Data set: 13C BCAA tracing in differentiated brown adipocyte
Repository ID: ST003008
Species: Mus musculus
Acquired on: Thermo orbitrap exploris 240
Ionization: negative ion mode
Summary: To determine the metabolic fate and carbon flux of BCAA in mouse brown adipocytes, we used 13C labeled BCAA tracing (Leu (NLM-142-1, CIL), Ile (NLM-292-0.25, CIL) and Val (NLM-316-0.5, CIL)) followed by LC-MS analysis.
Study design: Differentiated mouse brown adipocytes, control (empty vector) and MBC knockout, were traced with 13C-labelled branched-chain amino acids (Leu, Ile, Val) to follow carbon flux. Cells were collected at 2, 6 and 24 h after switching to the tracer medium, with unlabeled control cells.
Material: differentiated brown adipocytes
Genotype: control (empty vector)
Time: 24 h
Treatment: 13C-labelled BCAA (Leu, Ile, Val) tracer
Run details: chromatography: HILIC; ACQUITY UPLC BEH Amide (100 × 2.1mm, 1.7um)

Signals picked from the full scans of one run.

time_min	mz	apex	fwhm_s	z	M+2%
0.54	213.015	2.6e5	3	-	-
0.54	195.070	2.6e5	1	-	-
0.54	367.216	2.4e5	1	-	-
0.54	179.056	2.3e5	1	-	-
0.54	156.001	2.3e5	11	-	-
0.54	481.299	2.2e5	2	-	-
0.54	425.258	2.1e5	1	-	-
0.54	310.902	2.0e5	8	-	-
0.54	381.231	1.9e5	1	-	-
0.54	337.133	1.8e5	1	-	-
0.54	421.226	1.7e5	1	-	-
0.54	171.027	1.6e5	5	-	-
0.54	323.190	1.6e5	1	-	-
0.54	81.296	1.6e5	3	-	-
0.54	465.304	1.6e5	1	-	-
0.54	367.357	1.5e5	3	-	-
0.54	258.077	1.3e5	1	-	-
0.54	292.891	1.3e5	4	-	-
0.54	255.992	1.2e5	4	-	-
0.54	230.997	1.1e5	1	-	-
0.54	421.203	9.3e5	2	1	-
0.54	156.991	6.2e5	12	-	-
0.54	213.964	4.7e5	2	-	-
0.54	424.177	4.7e5	2	1	-
0.54	305.176	4.6e5	2	-	-
0.54	223.020	4.1e5	11	-	-
0.54	258.122	3.4e5	2	-	-
0.54	117.929	3.2e5	2	-	-
0.54	226.018	2.8e5	2	-	-
0.54	383.142	2.3e5	3	-	-
0.54	201.023	2.2e5	3	-	-
0.54	687.374	2.1e5	2	-	-
0.54	160.957	1.9e5	2	-	-
0.54	367.231	1.8e5	1	-	-
0.54	437.177	1.8e5	1	-	-
0.54	495.140	1.5e5	3	-	-
0.54	483.299	1.5e5	2	-	-
0.54	162.954	1.4e5	1	-	-
0.54	439.273	1.3e5	4	-	-
0.54	114.934	1.1e5	6	-	-
